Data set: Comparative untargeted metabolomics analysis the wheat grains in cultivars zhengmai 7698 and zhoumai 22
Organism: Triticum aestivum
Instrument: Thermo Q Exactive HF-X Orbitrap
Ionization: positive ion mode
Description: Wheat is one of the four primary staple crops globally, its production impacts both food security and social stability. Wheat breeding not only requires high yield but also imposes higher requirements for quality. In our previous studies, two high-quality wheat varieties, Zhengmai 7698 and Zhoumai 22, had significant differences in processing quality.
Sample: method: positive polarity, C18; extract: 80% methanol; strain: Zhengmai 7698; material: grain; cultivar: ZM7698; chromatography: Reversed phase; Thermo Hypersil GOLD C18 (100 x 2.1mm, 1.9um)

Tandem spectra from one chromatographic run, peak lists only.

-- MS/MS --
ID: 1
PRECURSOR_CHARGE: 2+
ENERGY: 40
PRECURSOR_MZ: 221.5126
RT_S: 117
58.066 / 100;
74.061 / 5;
104.107 / 17;
148.076 / 6;
160.075 / 6;
161.961 / 6;
179.971 / 3

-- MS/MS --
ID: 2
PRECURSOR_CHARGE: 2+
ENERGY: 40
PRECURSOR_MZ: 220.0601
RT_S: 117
58.066 / 67;
72.081 / 43;
72.938 / 37;
90.948 / 38;
98.976 / 52;
135.945 / 36;
170.997 / 40;
177.957 / 91;
192.017 / 39;
214.242 / 100

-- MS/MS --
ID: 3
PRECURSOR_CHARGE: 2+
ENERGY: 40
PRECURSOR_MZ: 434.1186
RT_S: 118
85.029 / 29;
127.039 / 21;
182.034 / 51;
191.039 / 53;
264.077 / 20;
272.065 / 86;
300.971 / 34;
353.092 / 100;
353.596 / 25;
434.117 / 84

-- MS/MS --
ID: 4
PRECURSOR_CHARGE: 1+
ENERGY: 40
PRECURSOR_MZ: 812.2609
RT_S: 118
121.112 / 84;
215.859 / 77;
246.842 / 83;
255.770 / 100;
300.976 / 97;
308.135 / 78

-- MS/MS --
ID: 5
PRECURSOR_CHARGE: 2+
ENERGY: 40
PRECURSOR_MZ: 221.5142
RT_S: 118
58.066 / 100;
74.061 / 5;
90.948 / 3;
104.107 / 19;
148.076 / 6;
160.076 / 6;
161.961 / 5;
179.971 / 3;
207.967 / 3

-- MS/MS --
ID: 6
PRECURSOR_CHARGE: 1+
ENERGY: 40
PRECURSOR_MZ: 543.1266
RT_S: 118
136.061 / 2;
170.996 / 2;
261.029 / 2;
300.943 / 2;
300.983 / 3;
321.048 / 2;
363.066 / 2;
381.079 / 11;
423.083 / 3;
543.132 / 100

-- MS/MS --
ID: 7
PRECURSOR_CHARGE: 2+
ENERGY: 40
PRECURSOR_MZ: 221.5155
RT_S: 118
58.066 / 100;
74.061 / 5;
104.107 / 15;
148.076 / 6;
160.075 / 6;
161.961 / 5;
179.972 / 3

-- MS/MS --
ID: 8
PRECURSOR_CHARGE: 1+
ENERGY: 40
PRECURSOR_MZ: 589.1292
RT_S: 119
132.958 / 31;
170.997 / 39;
186.970 / 30;
198.969 / 44;
219.018 / 29;
234.990 / 33;
261.028 / 35;
277.001 / 100;
307.011 / 39;
423.081 / 84

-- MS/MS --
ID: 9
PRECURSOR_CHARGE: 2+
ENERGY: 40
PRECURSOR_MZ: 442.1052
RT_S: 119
85.029 / 41;
127.039 / 36;
145.050 / 24;
198.969 / 32;
215.615 / 47;
234.990 / 28;
272.066 / 49;
276.004 / 38;
277.001 / 100;
307.012 / 22

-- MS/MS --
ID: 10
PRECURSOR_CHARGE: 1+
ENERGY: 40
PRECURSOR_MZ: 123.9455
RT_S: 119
55.054 / 45;
80.050 / 100;
120.103 / 46

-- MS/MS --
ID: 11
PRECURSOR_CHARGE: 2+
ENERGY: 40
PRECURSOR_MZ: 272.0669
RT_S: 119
73.029 / 21;
98.976 / 25;
158.997 / 22;
170.996 / 23;
182.034 / 53;
191.039 / 95;
200.044 / 40;
219.018 / 22;
263.060 / 21;
272.065 / 100

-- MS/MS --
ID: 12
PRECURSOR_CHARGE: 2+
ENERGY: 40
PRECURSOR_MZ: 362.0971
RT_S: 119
85.029 / 41;
127.039 / 28;
143.957 / 24;
200.044 / 32;
212.977 / 30;
258.983 / 100;
281.072 / 49;
286.978 / 49;
343.999 / 37;
380.021 / 62

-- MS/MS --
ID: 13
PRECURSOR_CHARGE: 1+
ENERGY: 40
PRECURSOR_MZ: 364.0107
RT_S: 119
152.057 / 11;
185.042 / 35;
203.053 / 100;
232.989 / 8;
260.983 / 14;
288.979 / 10

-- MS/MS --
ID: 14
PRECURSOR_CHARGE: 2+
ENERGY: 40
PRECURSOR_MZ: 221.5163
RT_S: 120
58.066 / 100;
74.061 / 5;
104.107 / 14;
148.076 / 7;
160.076 / 6;
161.961 / 7;
179.971 / 3;
214.088 / 10

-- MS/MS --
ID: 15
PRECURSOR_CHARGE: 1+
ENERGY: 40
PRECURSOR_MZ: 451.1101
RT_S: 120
69.034 / 59;
85.029 / 77;
97.029 / 40;
127.039 / 100;
186.968 / 55;
261.204 / 35;
277.001 / 80;
300.980 / 60;
337.021 / 48;
397.043 / 50

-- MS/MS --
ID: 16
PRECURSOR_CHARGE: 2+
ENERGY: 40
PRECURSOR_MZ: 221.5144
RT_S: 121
58.066 / 100;
74.061 / 5;
90.948 / 3;
104.107 / 13;
148.076 / 6;
160.076 / 6;
161.961 / 7;
175.978 / 3;
207.966 / 3;
217.662 / 5

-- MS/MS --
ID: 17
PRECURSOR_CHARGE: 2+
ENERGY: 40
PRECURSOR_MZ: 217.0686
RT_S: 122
130.979 / 28;
138.994 / 31;
158.975 / 97;
170.914 / 34;
176.985 / 34;
177.956 / 27;
183.913 / 32;
188.925 / 57;
202.963 / 48;
217.068 / 100

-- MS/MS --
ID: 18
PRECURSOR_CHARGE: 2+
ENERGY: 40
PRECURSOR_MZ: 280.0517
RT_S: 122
72.082 / 17;
85.029 / 38;
127.039 / 27;
208.883 / 27;
216.123 / 39;
216.972 / 18;
226.894 / 22;
244.118 / 26;
262.129 / 100;
277.001 / 27

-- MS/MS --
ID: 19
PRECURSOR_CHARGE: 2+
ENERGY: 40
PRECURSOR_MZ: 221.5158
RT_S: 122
58.066 / 100;
59.069 / 3;
74.061 / 4;
104.107 / 15;
148.075 / 5;
160.076 / 6;
161.961 / 8;
175.977 / 3;
179.972 / 4

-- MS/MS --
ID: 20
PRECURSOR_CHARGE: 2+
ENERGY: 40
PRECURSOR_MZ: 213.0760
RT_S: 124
55.935 / 14;
109.065 / 13;
139.039 / 12;
154.063 / 76;
181.050 / 100;
183.912 / 17;
201.923 / 11;
203.940 / 7;
213.075 / 20;
220.991 / 7

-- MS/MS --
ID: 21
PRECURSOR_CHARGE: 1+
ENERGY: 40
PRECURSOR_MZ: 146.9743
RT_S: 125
56.943 / 35;
57.069 / 29;
68.998 / 65;
83.937 / 29;
87.008 / 31;
90.948 / 51;
119.049 / 55;
129.018 / 100

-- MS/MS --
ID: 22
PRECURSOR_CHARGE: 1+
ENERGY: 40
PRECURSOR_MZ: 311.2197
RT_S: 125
72.938 / 9;
78.018 / 19;
84.045 / 14;
121.064 / 6;
145.031 / 6;
181.045 / 9;
182.048 / 10;
208.884 / 7;
300.964 / 10;
311.219 / 100

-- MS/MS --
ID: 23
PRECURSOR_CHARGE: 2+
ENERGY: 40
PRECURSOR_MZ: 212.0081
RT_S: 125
101.997 / 67;
111.002 / 65;
134.005 / 74;
147.992 / 51;
156.997 / 82;
158.996 / 44;
180.000 / 100;
181.050 / 45;
216.874 / 73;
216.901 / 54

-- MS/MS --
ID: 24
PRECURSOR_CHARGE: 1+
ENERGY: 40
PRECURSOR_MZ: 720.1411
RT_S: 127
62.352 / 23;
74.428 / 23;
131.988 / 25;
219.473 / 25;
219.753 / 100;
305.406 / 28;
551.762 / 24

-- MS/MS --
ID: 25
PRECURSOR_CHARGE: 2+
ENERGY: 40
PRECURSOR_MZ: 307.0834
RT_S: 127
58.996 / 9;
76.022 / 100;
84.045 / 46;
116.017 / 25;
130.050 / 27;
142.032 / 14;
144.011 / 17;
162.022 / 63;
179.049 / 97;
233.059 / 29

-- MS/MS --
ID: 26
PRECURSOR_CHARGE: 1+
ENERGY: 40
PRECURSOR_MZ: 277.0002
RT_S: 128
56.966 / 61;
84.960 / 51;
124.991 / 81;
143.002 / 100;
161.012 / 61;
205.002 / 44;
208.884 / 42;
223.012 / 52;
248.991 / 49;
267.002 / 54

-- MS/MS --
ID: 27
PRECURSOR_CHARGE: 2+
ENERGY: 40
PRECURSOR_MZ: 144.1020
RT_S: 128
62.365 / 15;
84.960 / 51;
109.635 / 14;
128.579 / 14;
130.981 / 18;
217.560 / 100;
275.068 / 16

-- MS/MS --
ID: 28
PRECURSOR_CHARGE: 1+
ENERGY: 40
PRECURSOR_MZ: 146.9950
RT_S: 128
68.998 / 56;
90.948 / 22;
119.049 / 31;
129.019 / 100

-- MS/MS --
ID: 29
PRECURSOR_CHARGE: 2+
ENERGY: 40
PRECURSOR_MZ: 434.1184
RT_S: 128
97.029 / 12;
182.034 / 64;
191.039 / 45;
217.160 / 28;
219.018 / 15;
263.060 / 49;
272.066 / 29;
353.092 / 100;
353.592 / 18;
434.116 / 55

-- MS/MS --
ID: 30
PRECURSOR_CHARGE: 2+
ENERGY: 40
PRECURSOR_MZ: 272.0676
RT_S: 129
98.976 / 30;
176.023 / 51;
182.034 / 53;
191.039 / 90;
200.044 / 46;
202.912 / 39;
216.892 / 30;
218.844 / 33;
243.990 / 38;
272.065 / 100

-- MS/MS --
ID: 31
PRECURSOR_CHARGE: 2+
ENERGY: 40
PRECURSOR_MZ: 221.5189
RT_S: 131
58.066 / 100;
59.069 / 3;
74.061 / 4;
104.107 / 11;
148.076 / 6;
160.076 / 7;
175.088 / 4;
215.900 / 4

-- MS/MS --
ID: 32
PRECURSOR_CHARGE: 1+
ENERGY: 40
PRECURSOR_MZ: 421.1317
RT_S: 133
72.938 / 8;
90.948 / 7;
130.979 / 13;
132.958 / 7;
148.990 / 10;
180.888 / 9;
199.006 / 8;
300.950 / 11;
376.927 / 9;
421.131 / 100

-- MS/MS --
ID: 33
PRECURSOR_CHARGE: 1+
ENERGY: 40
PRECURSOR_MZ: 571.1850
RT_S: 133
92.129 / 11;
100.019 / 12;
100.107 / 12;
183.198 / 13;
194.224 / 11;
213.262 / 15;
258.858 / 12;
300.956 / 29;
307.099 / 13;
571.184 / 100

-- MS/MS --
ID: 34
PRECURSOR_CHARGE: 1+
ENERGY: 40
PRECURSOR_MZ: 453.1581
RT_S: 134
93.979 / 3;
101.860 / 3;
216.920 / 7;
216.947 / 16;
300.973 / 5;
305.127 / 3;
437.967 / 3;
453.158 / 100

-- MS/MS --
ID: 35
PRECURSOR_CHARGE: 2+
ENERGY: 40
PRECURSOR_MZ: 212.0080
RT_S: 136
89.008 / 47;
101.997 / 72;
111.002 / 85;
134.005 / 78;
144.007 / 43;
147.992 / 50;
156.997 / 100;
158.995 / 42;
180.000 / 99;
217.719 / 74

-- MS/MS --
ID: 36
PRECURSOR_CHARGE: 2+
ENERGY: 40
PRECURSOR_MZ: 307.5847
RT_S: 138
76.022 / 90;
76.040 / 12;
84.045 / 84;
116.017 / 24;
130.050 / 58;
142.032 / 15;
144.011 / 19;
162.022 / 61;
179.049 / 100;
233.059 / 30

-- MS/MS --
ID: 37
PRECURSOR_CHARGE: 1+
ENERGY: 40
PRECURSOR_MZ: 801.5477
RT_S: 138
171.219 / 20;
199.791 / 18;
300.972 / 100;
309.109 / 20;
709.801 / 35;
801.545 / 67

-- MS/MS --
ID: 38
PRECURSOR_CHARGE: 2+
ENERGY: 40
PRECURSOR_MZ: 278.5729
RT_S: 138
72.938 / 47;
84.045 / 67;
90.948 / 37;
130.050 / 42;
132.958 / 32;
149.023 / 100;
165.992 / 31;
205.987 / 63;
208.884 / 30;
215.301 / 30

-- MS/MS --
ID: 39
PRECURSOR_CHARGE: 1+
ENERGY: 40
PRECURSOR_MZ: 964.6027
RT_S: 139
157.158 / 26;
223.262 / 22;
277.181 / 22;
300.893 / 30;
300.962 / 100;
301.023 / 26;
710.470 / 26;
829.576 / 26

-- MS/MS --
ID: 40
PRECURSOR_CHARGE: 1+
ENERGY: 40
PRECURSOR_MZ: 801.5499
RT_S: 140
218.253 / 14;
300.965 / 100;
709.317 / 29;
801.548 / 50

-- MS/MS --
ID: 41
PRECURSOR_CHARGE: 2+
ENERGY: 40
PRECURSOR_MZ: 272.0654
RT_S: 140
146.023 / 26;
176.023 / 31;
182.034 / 42;
191.039 / 100;
200.045 / 25;
216.890 / 26;
217.692 / 66;
243.990 / 39;
258.903 / 55;
272.065 / 91

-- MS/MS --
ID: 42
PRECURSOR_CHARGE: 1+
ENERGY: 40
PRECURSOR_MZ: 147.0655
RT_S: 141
62.362 / 47;
66.116 / 39;
76.217 / 48;
85.338 / 43;
90.948 / 100;
119.049 / 95

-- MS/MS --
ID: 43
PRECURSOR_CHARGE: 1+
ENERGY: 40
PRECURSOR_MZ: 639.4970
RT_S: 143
139.861 / 10;
216.258 / 100;
300.958 / 28;
401.347 / 12;
613.209 / 11;
639.493 / 58

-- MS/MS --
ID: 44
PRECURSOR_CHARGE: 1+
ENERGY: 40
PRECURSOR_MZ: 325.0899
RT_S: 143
85.029 / 12;
97.029 / 17;
182.950 / 10;
195.082 / 10;
202.874 / 20;
220.865 / 18;
220.887 / 14;
223.076 / 11;
230.869 / 19;
325.091 / 100

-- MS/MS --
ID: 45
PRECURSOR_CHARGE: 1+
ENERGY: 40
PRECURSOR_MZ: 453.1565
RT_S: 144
90.057 / 3;
208.886 / 3;
300.975 / 8;
453.158 / 100

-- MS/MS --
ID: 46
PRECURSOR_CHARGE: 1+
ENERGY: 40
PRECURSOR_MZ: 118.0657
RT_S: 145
55.935 / 32;
56.943 / 100;
58.066 / 22;
59.074 / 37;
72.938 / 85;
74.953 / 48;
90.948 / 85;
102.948 / 17;
104.963 / 27

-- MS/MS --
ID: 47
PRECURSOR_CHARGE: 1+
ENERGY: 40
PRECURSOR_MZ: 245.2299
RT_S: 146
55.935 / 9;
59.032 / 4;
113.035 / 100;
183.912 / 17;
201.923 / 8;
213.923 / 7;
215.904 / 7;
227.938 / 12;
231.969 / 4;
245.228 / 8

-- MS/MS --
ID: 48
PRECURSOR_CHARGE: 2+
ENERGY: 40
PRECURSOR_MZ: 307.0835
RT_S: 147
76.022 / 23;
76.040 / 16;
84.045 / 100;
130.050 / 87;
162.022 / 17;
177.033 / 21;
179.049 / 26;
231.043 / 27;
275.568 / 12;
355.075 / 22

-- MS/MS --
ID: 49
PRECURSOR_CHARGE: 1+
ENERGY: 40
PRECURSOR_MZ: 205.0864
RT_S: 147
58.066 / 100;
108.081 / 4;
145.967 / 3;
177.957 / 6;
190.997 / 4;
191.972 / 5

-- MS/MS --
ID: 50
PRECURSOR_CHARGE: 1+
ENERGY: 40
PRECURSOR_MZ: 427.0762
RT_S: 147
98.976 / 27;
136.062 / 41;
201.008 / 14;
215.859 / 100;
219.017 / 13;
261.028 / 25;
300.944 / 19;
300.981 / 19;
321.049 / 20;
427.076 / 21

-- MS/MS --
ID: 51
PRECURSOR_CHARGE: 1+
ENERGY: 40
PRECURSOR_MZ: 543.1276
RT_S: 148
136.048 / 9;
156.037 / 11;
207.153 / 10;
216.217 / 100;
300.961 / 21;
342.766 / 13;
460.928 / 11;
543.133 / 68

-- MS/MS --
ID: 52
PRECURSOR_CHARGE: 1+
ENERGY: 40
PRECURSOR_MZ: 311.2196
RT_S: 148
55.935 / 5;
121.065 / 8;
197.091 / 4;
208.884 / 5;
218.868 / 6;
220.867 / 12;
278.874 / 5;
297.889 / 5;
300.960 / 8;
311.218 / 100

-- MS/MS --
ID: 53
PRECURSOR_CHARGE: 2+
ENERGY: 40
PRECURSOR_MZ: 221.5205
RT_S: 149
58.066 / 100;
72.938 / 4;
74.061 / 4;
90.948 / 4;
104.107 / 10;
130.065 / 4;
148.076 / 7;
158.060 / 8;
160.076 / 6;
175.087 / 14

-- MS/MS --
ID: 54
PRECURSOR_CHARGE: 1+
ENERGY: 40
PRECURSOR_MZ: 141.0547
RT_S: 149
83.014 / 39;
90.904 / 41;
116.966 / 94;
130.982 / 100

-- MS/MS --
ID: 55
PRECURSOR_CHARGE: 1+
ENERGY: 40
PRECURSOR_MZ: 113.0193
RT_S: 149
70.029 / 100;
96.008 / 56;
99.003 / 58;
113.023 / 89

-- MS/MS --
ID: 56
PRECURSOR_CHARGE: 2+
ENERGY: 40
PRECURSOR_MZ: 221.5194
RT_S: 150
58.066 / 100;
72.938 / 4;
74.061 / 5;
90.948 / 4;
104.107 / 9;
130.065 / 5;
148.076 / 6;
158.060 / 9;
160.076 / 6;
175.087 / 14

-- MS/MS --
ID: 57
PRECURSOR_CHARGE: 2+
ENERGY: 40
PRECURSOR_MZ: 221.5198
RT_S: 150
58.066 / 100;
72.938 / 4;
90.948 / 4;
104.107 / 10;
130.065 / 5;
148.076 / 7;
158.060 / 8;
160.076 / 6;
175.087 / 15;
216.099 / 5

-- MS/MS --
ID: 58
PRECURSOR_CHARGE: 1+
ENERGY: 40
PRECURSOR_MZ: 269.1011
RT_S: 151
136.062 / 100;
137.066 / 81;
255.881 / 3

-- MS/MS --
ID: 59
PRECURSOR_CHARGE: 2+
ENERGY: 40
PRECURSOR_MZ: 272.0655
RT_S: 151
176.024 / 44;
182.035 / 51;
191.038 / 80;
202.913 / 48;
213.981 / 37;
216.892 / 49;
218.348 / 67;
243.991 / 72;
258.902 / 59;
272.065 / 100

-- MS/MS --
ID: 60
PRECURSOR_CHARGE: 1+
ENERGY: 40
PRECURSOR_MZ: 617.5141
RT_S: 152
67.055 / 38;
95.086 / 32;
115.022 / 26;
133.139 / 26;
300.967 / 66;
617.512 / 100

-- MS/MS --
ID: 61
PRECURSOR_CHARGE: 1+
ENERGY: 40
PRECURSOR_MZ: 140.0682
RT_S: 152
76.950 / 31;
122.059 / 31;
125.023 / 100

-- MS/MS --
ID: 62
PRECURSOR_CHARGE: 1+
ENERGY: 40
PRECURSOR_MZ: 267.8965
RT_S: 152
136.062 / 100

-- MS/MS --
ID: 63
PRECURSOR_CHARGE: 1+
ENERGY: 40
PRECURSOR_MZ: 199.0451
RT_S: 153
74.097 / 4;
95.050 / 19;
123.044 / 15;
125.023 / 9;
140.046 / 100;
155.070 / 28;
159.013 / 5;
181.050 / 7

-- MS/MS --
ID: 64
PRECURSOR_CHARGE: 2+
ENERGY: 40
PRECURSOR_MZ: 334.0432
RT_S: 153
62.442 / 10;
84.045 / 16;
97.029 / 7;
130.050 / 11;
136.062 / 10;
213.423 / 100;
231.359 / 6;
300.966 / 26;
302.524 / 6;
334.043 / 6

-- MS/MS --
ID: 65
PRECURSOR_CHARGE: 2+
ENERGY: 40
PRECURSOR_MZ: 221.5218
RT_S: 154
58.066 / 100;
74.061 / 4;
90.948 / 5;
104.107 / 9;
130.065 / 4;
148.076 / 6;
158.060 / 8;
160.075 / 6;
175.086 / 16;
215.910 / 5

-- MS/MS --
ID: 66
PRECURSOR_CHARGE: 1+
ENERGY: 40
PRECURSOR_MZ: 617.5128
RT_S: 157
81.070 / 30;
95.086 / 39;
229.919 / 35;
270.099 / 28;
300.967 / 77;
485.546 / 31;
617.506 / 100

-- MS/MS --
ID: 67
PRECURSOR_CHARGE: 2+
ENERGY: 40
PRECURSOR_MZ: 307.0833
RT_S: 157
76.022 / 16;
76.040 / 21;
84.045 / 100;
130.050 / 91;
162.022 / 13;
177.033 / 23;
179.048 / 19;
231.043 / 31;
275.567 / 15;
355.074 / 23

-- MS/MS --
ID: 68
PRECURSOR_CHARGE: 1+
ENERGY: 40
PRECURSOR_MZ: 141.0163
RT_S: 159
71.924 / 37;
80.946 / 55;
85.888 / 37;
96.938 / 45;
116.966 / 72;
130.981 / 100

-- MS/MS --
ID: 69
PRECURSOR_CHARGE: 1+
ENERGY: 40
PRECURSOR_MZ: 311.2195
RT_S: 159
55.935 / 5;
208.885 / 6;
214.209 / 33;
214.236 / 27;
218.869 / 6;
220.868 / 16;
260.863 / 5;
278.875 / 8;
300.952 / 14;
311.219 / 100

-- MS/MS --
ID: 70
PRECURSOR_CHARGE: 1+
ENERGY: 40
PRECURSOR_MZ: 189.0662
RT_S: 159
55.935 / 100;
71.930 / 37;
72.938 / 47;
90.948 / 92;
102.948 / 50;
105.935 / 84;
123.945 / 39;
163.977 / 35;
175.976 / 36;
189.067 / 72

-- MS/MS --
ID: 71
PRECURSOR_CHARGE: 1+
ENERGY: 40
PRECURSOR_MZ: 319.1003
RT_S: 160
72.938 / 15;
208.883 / 17;
218.869 / 16;
219.873 / 9;
226.894 / 8;
236.878 / 9;
250.897 / 8;
258.862 / 8;
300.966 / 16;
319.100 / 100

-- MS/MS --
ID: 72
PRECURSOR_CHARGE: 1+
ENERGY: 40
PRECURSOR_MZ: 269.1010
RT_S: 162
136.062 / 100;
137.066 / 81;
216.839 / 6

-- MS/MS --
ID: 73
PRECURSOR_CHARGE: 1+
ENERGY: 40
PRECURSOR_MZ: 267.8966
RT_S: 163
136.061 / 100

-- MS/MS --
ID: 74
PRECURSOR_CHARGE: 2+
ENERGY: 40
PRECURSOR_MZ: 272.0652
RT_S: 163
158.012 / 43;
176.023 / 63;
191.039 / 58;
202.912 / 34;
213.980 / 40;
216.891 / 28;
217.600 / 60;
243.990 / 100;
258.902 / 34;
272.064 / 61

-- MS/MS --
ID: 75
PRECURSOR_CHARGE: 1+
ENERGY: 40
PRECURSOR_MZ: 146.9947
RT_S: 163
56.943 / 18;
59.920 / 11;
74.953 / 12;
90.948 / 35;
91.055 / 32;
119.049 / 100;
121.950 / 14

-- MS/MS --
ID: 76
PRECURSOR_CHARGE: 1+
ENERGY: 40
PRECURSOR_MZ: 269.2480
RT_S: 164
136.062 / 100;
137.066 / 79

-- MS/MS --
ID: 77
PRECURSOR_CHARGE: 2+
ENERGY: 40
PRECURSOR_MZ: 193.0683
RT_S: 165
90.948 / 40;
118.943 / 59;
132.979 / 100;
136.062 / 65;
136.953 / 57;
164.985 / 73;
170.065 / 29;
174.992 / 50;
178.957 / 39;
216.116 / 24

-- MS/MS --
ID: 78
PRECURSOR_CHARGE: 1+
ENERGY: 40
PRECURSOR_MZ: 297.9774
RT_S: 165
55.935 / 17;
152.057 / 24;
181.049 / 100;
216.146 / 84;
216.172 / 33;
267.782 / 11;
285.977 / 19;
297.977 / 22

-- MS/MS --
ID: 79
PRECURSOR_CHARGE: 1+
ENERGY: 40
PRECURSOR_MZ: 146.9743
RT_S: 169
56.943 / 11;
72.938 / 10;
90.948 / 16;
91.055 / 22;
92.886 / 8;
118.943 / 9;
119.049 / 100

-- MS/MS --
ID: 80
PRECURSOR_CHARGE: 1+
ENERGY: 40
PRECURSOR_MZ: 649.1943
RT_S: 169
110.950 / 7;
211.891 / 8;
214.178 / 100;
214.203 / 17;
225.846 / 8;
300.970 / 30;
301.334 / 8;
398.249 / 7;
649.196 / 17

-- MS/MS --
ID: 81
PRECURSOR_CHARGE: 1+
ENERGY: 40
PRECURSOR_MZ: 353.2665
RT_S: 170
197.943 / 21;
208.884 / 29;
272.065 / 24;
300.974 / 100;
343.226 / 22;
353.269 / 53

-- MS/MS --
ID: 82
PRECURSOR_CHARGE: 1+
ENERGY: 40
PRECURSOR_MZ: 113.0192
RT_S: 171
98.112 / 44;
99.003 / 100;
113.018 / 62

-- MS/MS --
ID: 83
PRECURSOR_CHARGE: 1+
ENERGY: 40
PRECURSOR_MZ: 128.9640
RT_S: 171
54.999 / 89;
70.942 / 71;
88.941 / 70;
91.935 / 71;
92.115 / 74;
105.045 / 100;
105.902 / 75;
109.013 / 76;
118.901 / 78;
127.085 / 76

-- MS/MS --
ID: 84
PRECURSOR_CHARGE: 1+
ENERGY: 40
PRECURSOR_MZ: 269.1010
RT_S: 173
110.072 / 5;
136.062 / 100;
137.066 / 80

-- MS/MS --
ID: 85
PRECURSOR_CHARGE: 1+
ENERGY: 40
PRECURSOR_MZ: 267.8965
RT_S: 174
136.062 / 100

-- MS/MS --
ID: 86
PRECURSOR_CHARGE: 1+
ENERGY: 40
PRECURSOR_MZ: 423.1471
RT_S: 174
55.018 / 5;
185.892 / 6;
208.882 / 8;
217.780 / 43;
300.959 / 13;
423.147 / 100

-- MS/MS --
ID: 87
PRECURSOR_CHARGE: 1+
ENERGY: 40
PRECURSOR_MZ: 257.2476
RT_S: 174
55.935 / 5;
57.071 / 4;
74.097 / 5;
83.086 / 4;
84.960 / 6;
98.976 / 4;
104.107 / 7;
140.068 / 100;
203.883 / 4;
216.175 / 19

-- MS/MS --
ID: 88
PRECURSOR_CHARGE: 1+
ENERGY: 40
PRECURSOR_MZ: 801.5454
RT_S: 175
198.935 / 30;
205.003 / 30;
236.182 / 31;
300.975 / 100;
403.987 / 29;
801.547 / 92

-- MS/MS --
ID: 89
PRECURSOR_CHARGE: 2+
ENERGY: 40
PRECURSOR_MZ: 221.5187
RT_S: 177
58.066 / 100;
74.061 / 4;
104.107 / 10;
130.065 / 10;
132.044 / 6;
148.076 / 8;
157.076 / 5;
158.060 / 19;
160.076 / 6;
175.087 / 29

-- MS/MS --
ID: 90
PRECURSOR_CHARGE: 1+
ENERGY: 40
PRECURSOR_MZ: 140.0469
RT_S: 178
90.995 / 24;
116.967 / 37;
125.023 / 100;
130.982 / 50;
140.047 / 63

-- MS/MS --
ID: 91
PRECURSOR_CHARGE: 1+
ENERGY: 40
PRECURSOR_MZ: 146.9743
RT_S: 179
72.938 / 38;
74.954 / 54;
90.948 / 86;
91.055 / 36;
119.049 / 100

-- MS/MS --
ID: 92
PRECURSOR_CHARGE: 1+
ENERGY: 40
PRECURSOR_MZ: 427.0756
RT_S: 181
98.976 / 37;
136.062 / 100;
170.966 / 26;
182.998 / 40;
184.218 / 24;
261.029 / 94;
300.959 / 69;
318.793 / 28;
321.050 / 34;
427.073 / 31

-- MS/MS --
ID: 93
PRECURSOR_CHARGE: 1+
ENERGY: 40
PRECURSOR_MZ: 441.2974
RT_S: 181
56.985 / 11;
214.123 / 27;
214.165 / 74;
214.204 / 21;
214.236 / 14;
300.975 / 29;
307.294 / 16;
419.857 / 15;
441.296 / 100

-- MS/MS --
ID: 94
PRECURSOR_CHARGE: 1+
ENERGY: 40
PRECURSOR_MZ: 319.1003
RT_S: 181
76.972 / 5;
157.047 / 9;
217.101 / 9;
217.126 / 22;
218.869 / 9;
219.065 / 5;
221.020 / 23;
275.125 / 9;
300.962 / 9;
319.099 / 100

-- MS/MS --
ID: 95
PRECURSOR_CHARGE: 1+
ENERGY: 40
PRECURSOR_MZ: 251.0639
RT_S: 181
72.938 / 5;
88.076 / 3;
135.016 / 3;
136.062 / 100;
190.873 / 3;
208.884 / 10;
220.884 / 3;
236.877 / 5

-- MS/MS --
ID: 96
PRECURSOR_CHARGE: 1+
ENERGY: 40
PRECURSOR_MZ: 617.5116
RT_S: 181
72.075 / 28;
108.982 / 37;
121.102 / 29;
214.923 / 36;
300.956 / 100;
322.239 / 37;
555.398 / 31;
617.518 / 84

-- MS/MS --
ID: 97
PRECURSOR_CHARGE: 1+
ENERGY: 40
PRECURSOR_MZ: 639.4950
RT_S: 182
70.069 / 15;
111.839 / 15;
155.872 / 19;
216.145 / 89;
216.171 / 60;
300.966 / 46;
489.024 / 15;
594.990 / 17;
639.501 / 100

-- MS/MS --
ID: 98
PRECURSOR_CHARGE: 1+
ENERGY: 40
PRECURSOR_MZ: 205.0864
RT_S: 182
58.066 / 100;
108.081 / 3;
146.060 / 3;
190.996 / 3

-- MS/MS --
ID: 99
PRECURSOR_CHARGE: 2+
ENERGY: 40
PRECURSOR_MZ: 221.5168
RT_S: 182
58.066 / 100;
74.061 / 4;
104.107 / 8;
148.076 / 6;
158.060 / 4;
160.076 / 6;
175.087 / 6;
216.197 / 6

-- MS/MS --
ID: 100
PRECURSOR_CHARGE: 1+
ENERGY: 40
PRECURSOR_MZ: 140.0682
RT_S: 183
96.872 / 21;
116.967 / 34;
125.023 / 100;
126.152 / 22;
130.982 / 32

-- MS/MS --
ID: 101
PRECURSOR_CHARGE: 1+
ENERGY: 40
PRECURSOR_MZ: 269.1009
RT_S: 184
110.072 / 4;
136.062 / 100;
137.066 / 83;
216.121 / 6

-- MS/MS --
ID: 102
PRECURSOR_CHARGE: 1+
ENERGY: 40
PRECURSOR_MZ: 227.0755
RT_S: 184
55.935 / 29;
84.081 / 27;
130.982 / 13;
144.997 / 16;
167.071 / 10;
183.912 / 100;
201.923 / 47;
213.923 / 10;
217.034 / 14;
219.933 / 13

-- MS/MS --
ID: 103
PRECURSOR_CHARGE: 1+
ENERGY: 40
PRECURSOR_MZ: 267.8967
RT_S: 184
136.062 / 100

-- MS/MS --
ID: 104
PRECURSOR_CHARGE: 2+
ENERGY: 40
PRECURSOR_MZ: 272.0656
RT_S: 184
182.035 / 37;
191.039 / 90;
202.913 / 52;
203.885 / 44;
213.923 / 48;
216.891 / 72;
217.186 / 62;
217.213 / 40;
258.902 / 54;
272.066 / 100

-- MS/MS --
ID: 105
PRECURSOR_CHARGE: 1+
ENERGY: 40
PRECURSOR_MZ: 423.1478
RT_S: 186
69.907 / 4;
72.938 / 4;
137.048 / 4;
208.884 / 4;
300.965 / 10;
343.377 / 5;
423.147 / 100

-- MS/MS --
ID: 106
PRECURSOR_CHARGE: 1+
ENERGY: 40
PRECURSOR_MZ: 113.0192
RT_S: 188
51.445 / 19;
62.374 / 35;
72.938 / 22;
99.004 / 26;
113.023 / 100

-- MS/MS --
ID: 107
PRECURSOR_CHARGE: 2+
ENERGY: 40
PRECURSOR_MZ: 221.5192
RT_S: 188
58.066 / 100;
74.061 / 6;
104.107 / 9;
148.076 / 6;
160.075 / 6;
216.864 / 5

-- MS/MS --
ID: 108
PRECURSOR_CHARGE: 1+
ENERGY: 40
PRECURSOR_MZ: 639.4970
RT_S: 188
66.032 / 18;
93.041 / 15;
196.077 / 16;
300.945 / 42;
300.987 / 27;
630.325 / 17;
639.494 / 100

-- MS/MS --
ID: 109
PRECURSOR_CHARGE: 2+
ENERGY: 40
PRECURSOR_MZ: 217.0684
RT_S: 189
114.984 / 29;
130.979 / 39;
158.974 / 100;
170.914 / 28;
176.985 / 43;
177.957 / 29;
183.912 / 45;
188.925 / 35;
202.964 / 35;
217.068 / 25

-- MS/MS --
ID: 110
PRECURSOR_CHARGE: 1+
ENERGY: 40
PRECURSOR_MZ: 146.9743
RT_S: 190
54.685 / 27;
56.943 / 61;
62.454 / 28;
69.280 / 26;
90.948 / 100;
103.697 / 31;
136.953 / 35

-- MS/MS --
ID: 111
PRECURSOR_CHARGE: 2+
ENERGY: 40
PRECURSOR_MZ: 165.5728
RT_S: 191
56.943 / 20;
72.938 / 20;
74.953 / 28;
88.969 / 23;
90.948 / 45;
104.964 / 100;
118.943 / 24;
122.974 / 25;
132.958 / 20;
150.969 / 25

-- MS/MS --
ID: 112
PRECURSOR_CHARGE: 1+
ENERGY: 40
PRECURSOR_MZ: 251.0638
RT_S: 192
72.938 / 5;
135.017 / 4;
136.062 / 100;
190.873 / 3;
208.884 / 11;
220.883 / 3;
236.878 / 5;
251.064 / 4

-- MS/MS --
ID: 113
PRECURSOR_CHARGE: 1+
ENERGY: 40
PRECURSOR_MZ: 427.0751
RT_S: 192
98.976 / 24;
135.175 / 17;
136.062 / 62;
201.007 / 17;
209.229 / 18;
215.908 / 65;
215.935 / 100;
261.028 / 34;
300.949 / 25;
300.981 / 30

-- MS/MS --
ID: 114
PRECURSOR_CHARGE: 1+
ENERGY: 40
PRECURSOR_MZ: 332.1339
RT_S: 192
86.097 / 28;
108.081 / 23;
122.071 / 41;
152.071 / 27;
211.070 / 37;
223.071 / 51;
300.971 / 48;
313.846 / 34;
315.108 / 28;
332.136 / 100

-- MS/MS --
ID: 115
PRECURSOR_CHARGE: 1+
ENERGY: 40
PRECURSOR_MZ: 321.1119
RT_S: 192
86.097 / 25;
158.974 / 26;
208.885 / 31;
223.015 / 73;
226.893 / 26;
234.990 / 46;
277.125 / 27;
300.939 / 25;
300.973 / 39;
321.110 / 100

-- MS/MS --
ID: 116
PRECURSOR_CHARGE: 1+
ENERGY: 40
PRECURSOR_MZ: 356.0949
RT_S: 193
79.057 / 15;
181.048 / 17;
215.070 / 24;
215.110 / 67;
300.972 / 24;
356.097 / 100

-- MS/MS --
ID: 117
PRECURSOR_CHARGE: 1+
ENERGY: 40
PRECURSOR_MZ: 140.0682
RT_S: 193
115.961 / 25;
116.967 / 37;
121.887 / 22;
125.023 / 100

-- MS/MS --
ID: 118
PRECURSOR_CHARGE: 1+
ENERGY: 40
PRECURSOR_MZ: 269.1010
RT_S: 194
110.072 / 5;
136.062 / 100;
137.066 / 82
